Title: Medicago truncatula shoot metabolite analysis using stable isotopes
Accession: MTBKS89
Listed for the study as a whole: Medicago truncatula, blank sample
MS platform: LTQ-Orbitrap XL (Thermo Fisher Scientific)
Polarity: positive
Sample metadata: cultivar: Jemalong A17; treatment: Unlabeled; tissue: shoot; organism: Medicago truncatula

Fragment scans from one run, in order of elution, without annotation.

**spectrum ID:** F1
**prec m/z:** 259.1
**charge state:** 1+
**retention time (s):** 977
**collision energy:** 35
143.1[3]
185.1[2]
187.2[3]
203.2[100]
213.3[4]
214.4[2]
215.3[5]
217.1[5]
218.0[2]
222.6[5]
231.1[10]
241.0[22]
242.1[11]
250.4[3]

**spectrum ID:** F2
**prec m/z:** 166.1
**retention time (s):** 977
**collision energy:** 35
120.0[100]
149.1[5]

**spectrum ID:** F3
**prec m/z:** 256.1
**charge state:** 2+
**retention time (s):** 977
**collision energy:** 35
200.2[15]
228.2[100]
335.1[6]
394.9[6]

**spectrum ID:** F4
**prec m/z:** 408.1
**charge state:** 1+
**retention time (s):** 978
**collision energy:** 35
160.1[32]
161.2[4]
322.2[21]
323.2[4]
364.2[100]
365.3[17]
390.2[5]

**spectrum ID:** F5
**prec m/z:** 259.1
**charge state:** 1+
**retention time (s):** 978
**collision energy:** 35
101.2[3]
143.1[3]
147.1[4]
175.3[2]
187.2[4]
199.1[4]
203.1[100]
213.1[4]
214.1[3]
215.2[6]
217.2[4]
218.0[4]
222.2[3]
227.1[3]
230.6[10]
231.3[9]
241.1[27]
242.2[13]
245.1[4]
250.2[4]

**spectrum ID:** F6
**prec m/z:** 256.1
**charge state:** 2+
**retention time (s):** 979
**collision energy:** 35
200.2[20]
228.1[100]
335.1[9]
338.8[2]
394.9[8]

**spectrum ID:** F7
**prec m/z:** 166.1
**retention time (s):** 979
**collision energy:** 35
120.1[100]
149.1[4]

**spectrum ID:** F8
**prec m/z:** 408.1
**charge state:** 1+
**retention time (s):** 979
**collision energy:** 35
160.1[14]
161.1[15]
322.2[4]
323.2[17]
365.1[100]
391.2[5]

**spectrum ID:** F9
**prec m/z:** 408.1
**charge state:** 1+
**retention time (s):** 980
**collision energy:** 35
160.1[32]
161.1[3]
322.2[21]
323.3[3]
364.3[100]
365.3[16]
390.2[5]

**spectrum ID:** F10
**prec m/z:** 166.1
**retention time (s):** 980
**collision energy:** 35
120.1[100]
149.0[5]

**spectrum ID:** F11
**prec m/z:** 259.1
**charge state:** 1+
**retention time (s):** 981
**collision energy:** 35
101.0[10]
113.0[10]
115.1[6]
143.2[9]
147.1[8]
158.2[10]
159.2[5]
175.2[10]
181.2[5]
187.1[15]
199.0[18]
200.2[5]
203.2[100]
213.3[4]
214.4[6]
215.1[11]
216.1[6]
217.1[8]
218.1[10]
223.1[4]
230.9[29]
241.1[80]
242.2[40]
244.2[6]
245.2[9]
249.5[5]
250.2[8]
259.1[9]

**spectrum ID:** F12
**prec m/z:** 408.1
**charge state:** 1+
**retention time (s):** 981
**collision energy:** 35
160.1[17]
161.1[17]
322.2[6]
323.3[18]
363.1[3]
364.2[18]
365.3[100]
391.2[8]

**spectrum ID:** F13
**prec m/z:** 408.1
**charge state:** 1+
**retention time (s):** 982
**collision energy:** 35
160.1[32]
161.1[3]
322.2[21]
323.3[3]
364.2[100]
365.2[19]
389.2[4]
390.2[7]

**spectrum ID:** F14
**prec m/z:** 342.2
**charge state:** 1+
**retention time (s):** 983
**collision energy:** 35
117.1[2]
135.0[100]
296.8[2]
324.2[4]

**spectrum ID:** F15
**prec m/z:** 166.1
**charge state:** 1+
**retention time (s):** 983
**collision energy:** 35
120.0[100]
149.1[5]

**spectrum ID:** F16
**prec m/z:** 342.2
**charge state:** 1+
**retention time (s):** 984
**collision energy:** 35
117.2[3]
135.1[100]
136.1[5]
297.2[2]
323.2[5]
324.2[3]
325.1[2]

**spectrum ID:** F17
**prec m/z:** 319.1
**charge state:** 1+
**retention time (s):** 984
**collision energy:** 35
157.1[100]
185.2[4]
205.1[2]
264.9[3]
269.2[2]
273.1[6]
274.3[2]
277.2[4]
283.2[3]
300.3[3]
301.2[16]
319.3[3]

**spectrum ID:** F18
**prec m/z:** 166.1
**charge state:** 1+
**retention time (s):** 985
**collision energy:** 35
120.1[100]
149.0[4]

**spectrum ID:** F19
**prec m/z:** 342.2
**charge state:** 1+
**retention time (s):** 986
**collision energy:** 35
135.0[100]
136.1[2]

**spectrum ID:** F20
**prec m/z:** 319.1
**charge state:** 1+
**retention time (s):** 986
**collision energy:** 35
157.1[100]
185.2[10]
273.0[3]
300.6[3]
301.4[9]

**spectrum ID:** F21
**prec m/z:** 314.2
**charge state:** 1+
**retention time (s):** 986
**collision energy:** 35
135.1[100]
295.6[3]
296.8[34]

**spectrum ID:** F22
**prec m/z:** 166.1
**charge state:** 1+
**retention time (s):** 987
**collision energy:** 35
120.1[100]
149.1[5]

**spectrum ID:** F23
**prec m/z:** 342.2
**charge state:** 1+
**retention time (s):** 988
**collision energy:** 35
117.0[2]
135.1[100]
136.2[3]
296.5[4]

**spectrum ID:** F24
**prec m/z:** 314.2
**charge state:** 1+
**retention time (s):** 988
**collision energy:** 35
135.0[100]
295.8[3]
296.8[30]

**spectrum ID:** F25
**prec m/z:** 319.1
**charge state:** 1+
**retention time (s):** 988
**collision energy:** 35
157.1[100]
185.1[4]
217.1[2]
301.3[3]

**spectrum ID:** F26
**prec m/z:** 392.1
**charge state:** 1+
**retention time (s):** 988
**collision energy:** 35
126.1[5]
144.0[100]
145.0[15]
306.2[47]
307.2[15]
348.2[15]
349.2[5]
374.2[9]
375.2[3]

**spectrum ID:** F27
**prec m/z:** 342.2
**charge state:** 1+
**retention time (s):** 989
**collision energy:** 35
117.2[2]
135.0[100]
136.1[3]

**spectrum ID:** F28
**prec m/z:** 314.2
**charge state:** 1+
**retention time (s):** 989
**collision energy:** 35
135.1[100]
295.3[2]
296.6[34]

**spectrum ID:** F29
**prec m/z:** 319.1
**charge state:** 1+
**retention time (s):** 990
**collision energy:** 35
157.1[100]
185.1[7]
301.2[3]

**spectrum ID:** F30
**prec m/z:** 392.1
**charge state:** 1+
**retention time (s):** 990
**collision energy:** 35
126.0[5]
144.1[100]
145.1[38]
306.2[39]
307.2[36]
348.2[9]
349.2[14]
374.3[6]
375.2[10]

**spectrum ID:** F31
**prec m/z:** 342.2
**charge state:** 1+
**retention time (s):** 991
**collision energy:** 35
117.1[3]
135.0[100]
136.1[3]
296.7[2]

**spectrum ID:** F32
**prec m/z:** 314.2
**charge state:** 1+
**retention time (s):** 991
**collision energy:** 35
135.1[100]
295.9[4]
296.8[30]

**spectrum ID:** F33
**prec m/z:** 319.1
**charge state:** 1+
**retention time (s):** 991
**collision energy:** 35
157.1[100]
185.2[5]
229.2[3]
301.2[5]

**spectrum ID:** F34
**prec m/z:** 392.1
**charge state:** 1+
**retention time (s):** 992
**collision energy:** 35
126.1[3]
144.1[100]
145.1[6]
306.2[37]
307.2[6]
348.2[12]
374.1[7]

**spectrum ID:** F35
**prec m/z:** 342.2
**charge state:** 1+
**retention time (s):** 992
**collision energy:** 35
135.1[100]
136.1[3]

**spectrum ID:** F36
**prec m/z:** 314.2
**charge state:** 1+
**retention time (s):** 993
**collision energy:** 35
135.0[100]
296.7[31]

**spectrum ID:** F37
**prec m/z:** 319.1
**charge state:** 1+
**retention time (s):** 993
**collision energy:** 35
157.1[100]
185.1[4]
199.2[2]
300.8[2]

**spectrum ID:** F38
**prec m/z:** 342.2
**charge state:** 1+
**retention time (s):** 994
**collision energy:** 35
117.1[4]
135.1[100]
136.2[4]
283.8[7]
297.5[6]
323.2[4]

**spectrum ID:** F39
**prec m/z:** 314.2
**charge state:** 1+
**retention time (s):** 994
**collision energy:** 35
135.0[100]
295.6[5]
296.7[34]

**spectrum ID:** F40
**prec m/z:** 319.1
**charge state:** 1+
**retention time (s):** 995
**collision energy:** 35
157.2[100]
185.1[6]
199.3[2]
201.0[3]
273.2[5]
300.2[3]
301.3[7]
309.8[3]
319.4[3]

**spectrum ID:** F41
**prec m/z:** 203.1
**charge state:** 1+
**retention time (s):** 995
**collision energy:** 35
158.0[100]

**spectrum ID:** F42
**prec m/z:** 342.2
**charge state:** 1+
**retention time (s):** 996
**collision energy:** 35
135.0[100]
136.1[4]
183.2[3]
211.2[5]
284.0[49]
284.9[3]
295.2[3]
296.3[2]
297.6[18]
298.4[10]
306.6[2]
307.3[2]
319.5[7]
323.2[4]
324.4[4]
325.3[3]
333.1[5]
333.9[5]

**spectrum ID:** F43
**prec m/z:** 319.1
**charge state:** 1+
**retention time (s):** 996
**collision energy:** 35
157.1[100]
185.0[8]
201.1[8]
202.0[4]
229.1[2]
256.3[2]
257.3[6]
273.1[15]
276.3[2]
277.3[2]
283.1[2]
289.2[3]
290.3[4]
291.2[3]
300.3[11]
301.3[20]
309.5[3]

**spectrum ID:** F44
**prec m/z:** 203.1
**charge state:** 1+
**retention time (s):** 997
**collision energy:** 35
158.0[100]

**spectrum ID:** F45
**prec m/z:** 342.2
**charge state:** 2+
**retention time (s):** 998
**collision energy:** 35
135.1[71]
163.0[5]
183.3[9]
211.1[5]
241.3[7]
275.3[4]
283.9[100]
296.4[4]
297.9[57]
298.9[5]
299.9[3]
306.6[4]
307.2[4]
319.3[11]
320.1[7]
323.1[7]
324.0[7]
325.0[11]
326.0[3]
333.1[5]
333.8[8]
473.4[22]
474.5[9]
481.4[9]
586.5[9]
587.5[6]
594.4[9]
595.4[5]

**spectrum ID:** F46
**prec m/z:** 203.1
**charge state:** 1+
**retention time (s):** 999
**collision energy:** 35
158.0[100]
185.2[3]

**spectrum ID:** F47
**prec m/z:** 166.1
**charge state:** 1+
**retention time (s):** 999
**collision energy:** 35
120.0[100]
149.1[4]

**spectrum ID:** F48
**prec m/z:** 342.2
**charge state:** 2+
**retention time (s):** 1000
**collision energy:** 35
117.1[6]
135.0[100]
136.0[4]
163.2[8]
180.2[7]
183.1[8]
211.2[8]
241.4[8]
253.0[7]
283.9[96]
285.0[6]
295.1[5]
296.1[6]
297.7[49]
298.4[12]
307.1[10]
319.6[10]
323.2[21]
324.2[12]
325.3[23]
326.3[4]
332.4[6]
333.6[15]
473.4[32]
474.5[7]
481.3[9]
586.5[14]
594.5[11]

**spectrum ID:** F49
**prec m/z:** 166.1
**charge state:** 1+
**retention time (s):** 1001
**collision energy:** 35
120.0[100]
149.0[5]

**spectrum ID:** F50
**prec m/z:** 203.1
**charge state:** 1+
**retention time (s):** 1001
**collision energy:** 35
158.1[100]
185.1[6]

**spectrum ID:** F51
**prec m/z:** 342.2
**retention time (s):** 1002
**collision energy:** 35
117.1[5]
135.0[100]
162.9[13]
180.1[6]
183.3[5]
241.4[5]
253.1[7]
283.7[41]
284.4[14]
289.0[4]
295.2[9]
296.1[11]
297.1[18]
298.0[30]
299.1[5]
300.4[7]
306.6[7]
307.4[6]
310.4[5]
311.5[5]
319.5[7]
323.2[90]
324.1[48]
325.1[30]
325.9[19]
331.5[5]
332.7[10]
333.6[7]
